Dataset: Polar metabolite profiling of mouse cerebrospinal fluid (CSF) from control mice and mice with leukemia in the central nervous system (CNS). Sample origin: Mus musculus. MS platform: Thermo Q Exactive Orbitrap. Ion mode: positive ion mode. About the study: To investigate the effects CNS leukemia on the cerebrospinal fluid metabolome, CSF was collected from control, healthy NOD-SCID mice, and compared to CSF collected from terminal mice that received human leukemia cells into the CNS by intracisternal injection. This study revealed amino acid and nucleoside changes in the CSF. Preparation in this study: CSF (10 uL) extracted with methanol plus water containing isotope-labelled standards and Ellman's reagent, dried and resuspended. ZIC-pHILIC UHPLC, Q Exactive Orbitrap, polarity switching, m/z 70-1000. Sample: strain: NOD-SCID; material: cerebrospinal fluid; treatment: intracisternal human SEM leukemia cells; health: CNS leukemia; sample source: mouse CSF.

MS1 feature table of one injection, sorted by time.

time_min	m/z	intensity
3.58	289.065	1.1e6
3.58	113.102	9.4e5
3.58	305.141	8.5e5
3.58	298.091	6.8e5
3.58	113.078	5.8e5
3.58	115.077	5.5e5
3.58	185.105	5.3e5
3.58	126.066	4.1e5
3.58	880.872	4.0e5
3.58	185.110	3.6e5
3.58	254.065	3.2e5
3.58	303.118	3.1e5
3.58	137.034	2.7e5
3.58	229.098	2.5e5
3.58	218.017	2.4e5
3.58	256.100	2.0e5
3.58	87.092	1.5e5
3.61	187.096	1.7e6
3.61	185.085	1.6e6
3.61	222.097	9.3e5
3.61	115.075	8.8e5
3.61	185.103	8.6e5
3.61	216.019	5.2e5
3.61	238.071	4.9e5
3.61	137.046	4.9e5
3.61	185.077	4.4e5
3.61	112.112	4.3e5
3.61	261.060	3.6e5
3.61	123.040	3.2e5
3.61	141.138	3.1e5
3.61	378.165	2.8e5
3.61	154.073	2.8e5
3.61	247.128	2.6e5
3.61	280.061	2.0e5
3.61	386.107	2.0e5
3.63	185.025	8.1e5
3.63	298.111	3.6e5
3.63	287.056	3.0e5
3.63	145.069	2.0e5
3.63	109.039	1.7e5
3.63	139.067	1.6e5
3.66	113.039	1.2e6
3.66	878.875	9.7e5
3.66	245.065	3.3e5
3.66	404.081	3.3e5
3.66	440.147	2.0e5
3.68	466.906	2.3e6
3.68	256.081	1.5e6
3.68	113.076	1.2e6
3.68	482.905	9.4e5
3.68	145.072	9.3e5
3.68	315.118	8.0e5
3.68	96.064	7.8e5
3.68	151.061	4.9e5
3.68	156.076	4.2e5
3.68	218.102	4.1e5
3.68	82.052	3.8e5
3.68	283.103	2.9e5
3.68	122.071	2.1e5
3.68	116.045	1.7e5
3.71	232.154	1.7e6
3.71	248.076	1.4e6
3.71	291.070	1.1e6
3.71	239.138	8.4e5
3.71	251.083	5.3e5
3.71	846.903	4.8e5
3.71	375.091	4.6e5
3.71	322.107	4.5e5
3.71	359.107	3.9e5
3.71	241.092	3.8e5
3.71	387.055	3.7e5
3.71	289.072	3.7e5
3.71	278.144	3.5e5
3.71	113.079	3.0e5
3.71	312.118	2.9e5
3.71	127.058	2.3e5
3.71	498.878	2.2e5
3.71	86.096	2.1e5
3.71	273.071	1.7e5
3.71	226.179	1.3e5
3.74	323.103	1.8e6
3.74	560.041	5.3e5
3.74	382.069	4.0e5
3.74	157.030	3.8e5
3.74	572.008	2.8e5
3.74	113.082	2.5e5
3.74	129.092	2.1e5
3.74	191.048	1.9e5
3.74	122.060	1.8e5
3.74	377.144	1.7e5
3.74	354.074	1.7e5
3.76	873.920	1.2e6
3.76	479.944	7.9e5
3.76	252.034	3.2e5
3.76	342.081	3.1e5
3.76	234.011	2.4e5
3.76	114.077	2.1e5
3.76	282.060	2.1e5
3.76	236.102	2.0e5
3.76	523.954	1.9e5
